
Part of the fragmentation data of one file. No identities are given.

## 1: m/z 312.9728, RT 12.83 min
268.9831:1.000
